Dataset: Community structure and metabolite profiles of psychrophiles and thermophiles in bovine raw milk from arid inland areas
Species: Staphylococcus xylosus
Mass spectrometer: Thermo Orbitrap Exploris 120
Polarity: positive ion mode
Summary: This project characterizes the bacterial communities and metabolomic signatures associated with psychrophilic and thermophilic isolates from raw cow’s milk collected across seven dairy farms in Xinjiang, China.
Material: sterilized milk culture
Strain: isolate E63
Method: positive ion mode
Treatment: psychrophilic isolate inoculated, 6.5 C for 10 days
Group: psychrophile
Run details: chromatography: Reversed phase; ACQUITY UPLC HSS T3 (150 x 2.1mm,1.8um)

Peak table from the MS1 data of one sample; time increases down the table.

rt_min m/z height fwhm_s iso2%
6.51 316.249 7.1e4 2 -
6.52 277.217 2.4e5 3 -
6.52 372.348 1.7e5 3 -
6.52 938.782 1.2e5 7 -
6.52 683.551 1.1e5 2 -
6.52 509.586 9.6e4 6 -
6.52 382.405 7.7e4 2 -
6.52 338.231 7.2e4 2 -
6.52 427.251 6.3e4 2 -
6.52 260.201 1.4e5 2 -
6.52 753.548 1.1e5 3 -
6.52 635.247 9.8e4 2 -
6.52 734.570 8.6e4 4 -
6.52 628.500 8.5e4 4 -
6.53 422.400 1.0e5 2 -
6.53 268.170 8.9e4 4 -
6.53 473.364 7.8e4 2 -
6.53 730.539 1.5e5 14 -
6.53 757.559 1.4e5 31 -
6.53 649.593 1.0e5 5 -
6.53 317.210 8.6e4 2 -
6.53 503.444 8.4e4 5 -
6.53 594.683 7.1e4 3 -
6.54 762.599 1.2e5 29 -
6.54 519.420 8.3e4 3 -
6.54 686.478 7.1e4 7 -
6.54 312.254 2.4e5 3 -
6.54 474.434 1.8e5 3 -
6.55 409.311 2.0e5 5 -
6.55 229.159 1.6e5 2 -
6.55 410.316 1.4e5 6 -
6.55 386.400 1.1e5 2 -
6.55 951.576 8.6e4 2 -
6.55 907.536 8.2e4 5 -
6.55 682.454 7.2e4 3 -
6.55 158.962 7.1e4 2 -
6.55 209.154 1.7e5 3 -
6.55 447.100 1.7e5 2 -
6.55 325.217 1.3e5 5 -
6.55 362.306 1.0e5 2 -
6.55 850.625 8.2e4 5 -
6.56 354.410 4.1e5 4 -
6.56 410.436 2.3e5 2 -
6.56 130.533 1.5e5 5 -
6.56 487.093 1.2e5 2 -
6.56 446.331 1.1e5 2 -
6.56 480.309 1.1e5 6 -
6.56 942.741 9.0e4 5 -
6.56 875.562 8.2e4 4 -
6.56 342.374 8.1e4 5 -
6.56 430.090 8.0e4 4 -
6.56 688.449 7.7e4 7 -
6.56 772.585 6.6e4 5 -
6.56 245.175 6.5e4 1 -
6.56 520.422 1.4e5 5 -
6.56 340.285 1.0e5 2 -
6.56 346.296 6.6e4 2 -
6.57 212.053 2.2e5 2 -
6.57 306.280 1.6e5 3 -
6.57 396.290 1.6e5 2 -
6.57 906.435 1.3e5 2 -
6.57 436.283 1.1e5 2 -
6.57 496.421 1.0e5 10 -
6.57 322.320 6.4e4 2 -
6.57 103.620 3.8e5 3 -
6.57 471.348 1.2e5 3 -
6.57 768.637 1.0e5 3 -
6.57 397.347 9.3e4 2 -
6.57 109.101 6.9e4 4 -
6.57 457.351 6.8e4 2 -
6.57 708.471 6.6e4 2 -
6.57 233.154 6.5e4 2 -
6.58 281.248 1.0e5 9 -
6.58 396.371 8.6e4 9 -
6.59 295.227 2.9e5 6 -
6.59 914.552 1.3e5 5 -
6.59 392.288 7.5e4 3 -
6.59 850.824 1.0e5 6 -
6.60 225.091 2.9e5 6 -
6.60 197.154 1.5e5 3 -
6.60 521.139 1.4e5 15 -
6.60 253.217 1.0e5 4 -
6.60 263.237 8.0e4 3 -
6.60 851.020 1.1e5 4 -
6.61 651.279 2.4e5 2 -
6.61 572.438 1.5e5 3 -
6.61 262.144 1.5e5 3 -
6.61 193.159 1.5e5 6 -
6.61 608.453 1.4e5 2 -
6.61 214.217 1.2e5 2 -
6.61 658.511 1.1e5 9 -
6.61 851.814 2.4e5 1 -
6.61 535.271 1.2e5 6 -
6.61 215.126 1.2e5 15 -
6.61 438.379 1.1e5 12 -
6.61 540.448 9.6e4 9 -
6.61 595.473 8.8e4 3 -
6.61 407.848 8.2e4 3 -
6.62 277.180 4.2e5 3 -
6.62 210.128 9.2e4 3 -
